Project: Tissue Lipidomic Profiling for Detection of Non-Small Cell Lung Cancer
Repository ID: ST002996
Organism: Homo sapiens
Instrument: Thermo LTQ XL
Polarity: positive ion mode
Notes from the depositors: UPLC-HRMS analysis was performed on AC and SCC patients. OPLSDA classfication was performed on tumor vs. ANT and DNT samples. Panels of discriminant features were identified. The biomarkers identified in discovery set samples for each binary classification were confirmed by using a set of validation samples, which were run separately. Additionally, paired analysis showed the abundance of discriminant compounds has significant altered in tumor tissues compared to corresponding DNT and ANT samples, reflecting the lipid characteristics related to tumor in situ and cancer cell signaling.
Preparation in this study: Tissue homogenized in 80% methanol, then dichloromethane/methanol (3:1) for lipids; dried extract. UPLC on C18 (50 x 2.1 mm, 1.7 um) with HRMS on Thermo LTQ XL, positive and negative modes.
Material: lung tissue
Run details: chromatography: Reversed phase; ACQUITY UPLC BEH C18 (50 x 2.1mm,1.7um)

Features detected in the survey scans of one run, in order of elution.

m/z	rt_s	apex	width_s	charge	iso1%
914.887	979	1.6e6	12	1	83
888.871	979	1.4e6	9	1	55
496.340	979	1.0e6	15	-	-
787.668	979	7.4e5	45	-	-
605.550	980	8.5e6	10	1	40
100.536	980	8.2e6	7	-	-
919.850	980	6.9e6	35	1	90
925.761	980	6.1e6	12	1	59
945.861	980	5.9e6	13	-	-
100.647	980	5.6e6	7	-	-
103.426	980	1.5e6	10	-	-
951.776	980	1.3e6	14	-	-
631.566	980	1.0e6	9	-	-
103.538	980	9.5e5	10	-	-
444.406	980	8.3e5	29	-	-
946.878	981	7.2e6	12	1	53
899.743	981	5.2e6	12	1	53
982.866	981	4.0e6	15	1	70
1008.879	981	3.7e6	14	1	76
100.645	981	1.2e6	9	-	-
618.618	981	7.2e5	12	-	-
579.535	982	6.1e6	12	1	47
873.728	982	2.9e6	13	1	49
860.806	982	2.0e6	9	1	62
1081.959	982	1.2e6	15	1	98
959.872	982	7.7e5	12	-	-
361.273	982	6.8e5	52	-	-
956.862	983	7.9e6	14	1	68
502.293	983	4.9e6	9	1	30
894.845	983	3.6e6	14	1	53
857.756	984	7.5e6	13	1	64
752.558	984	2.4e6	9	1	38
480.308	984	2.1e6	10	1	31
886.822	984	1.1e6	14	-	-
937.809	984	7.3e5	9	-	-
702.542	986	1.3e6	10	-	-
734.568	986	7.8e5	29	-	-
961.817	986	7.1e5	15	-	-
862.821	987	3.1e6	9	1	86
836.805	987	2.8e6	8	1	58
431.352	987	1.0e6	6	-	-
791.562	987	9.4e5	63	-	-
1161.957	987	8.9e5	8	1	70
537.523	987	7.5e5	8	-	-
893.833	988	4.7e6	17	-	-
1058.926	988	3.4e6	9	1	63
632.634	988	3.2e6	13	1	43
423.362	988	3.0e6	14	1	40
847.790	988	2.8e6	8	-	-
563.539	988	1.4e6	12	1	47
1028.954	988	9.9e5	6	-	-
589.555	988	9.1e5	7	-	-
810.789	988	7.2e5	7	-	-
867.819	989	2.8e6	12	1	30
121.125	993	1.4e6	9	-	-
937.818	995	2.1e6	12	1	72
963.835	995	1.0e6	12	-	-
958.879	996	7.6e6	10	1	69
911.802	996	4.2e6	10	1	52
1010.897	996	1.6e6	10	1	65
927.774	996	1.4e6	9	1	57
100.760	996	1.3e6	8	-	-
974.910	996	9.5e5	9	1	72
1036.911	996	8.7e5	9	1	71
100.871	996	8.2e5	8	-	-
953.788	996	7.2e5	6	-	-
885.787	997	6.5e6	10	1	63
984.890	997	3.0e6	10	1	73
922.877	997	2.2e6	12	1	72
948.893	997	2.0e6	9	1	57
607.566	997	1.4e6	12	1	37
1013.904	997	7.1e5	10	1	79
901.760	998	2.4e6	10	1	49
407.367	1001	1.4e6	28	1	38
864.837	1003	1.5e6	8	1	58
101.096	1003	1.1e6	72	-	-
838.820	1003	7.2e5	6	-	-
613.571	1008	7.4e5	26	-	-
986.911	1009	3.0e6	10	1	72
1012.923	1009	8.8e5	12	-	-
1097.015	1009	6.9e5	9	1	76
960.895	1010	6.0e6	9	1	63
934.879	1011	5.2e6	9	1	60
939.834	1011	8.8e5	9	1	77
913.818	1012	1.8e6	9	1	68
965.851	1012	8.0e5	9	1	78
1013.927	1012	7.3e5	12	-	-
1044.947	1017	1.8e6	8	1	76
445.367	1022	2.2e6	15	1	38
988.926	1024	2.1e6	10	1	86
1014.942	1024	7.4e5	10	1	68
962.910	1025	2.3e6	9	1	70
936.895	1026	2.0e6	9	1	64
1048.942	1027	2.4e6	8	1	82
1195.125	1030	7.3e5	8	1	104
950.911	1031	8.2e5	13	1	72
964.926	1039	9.5e5	12	1	70
990.941	1039	8.4e5	9	1	82
1032.946	1061	3.6e6	8	1	80
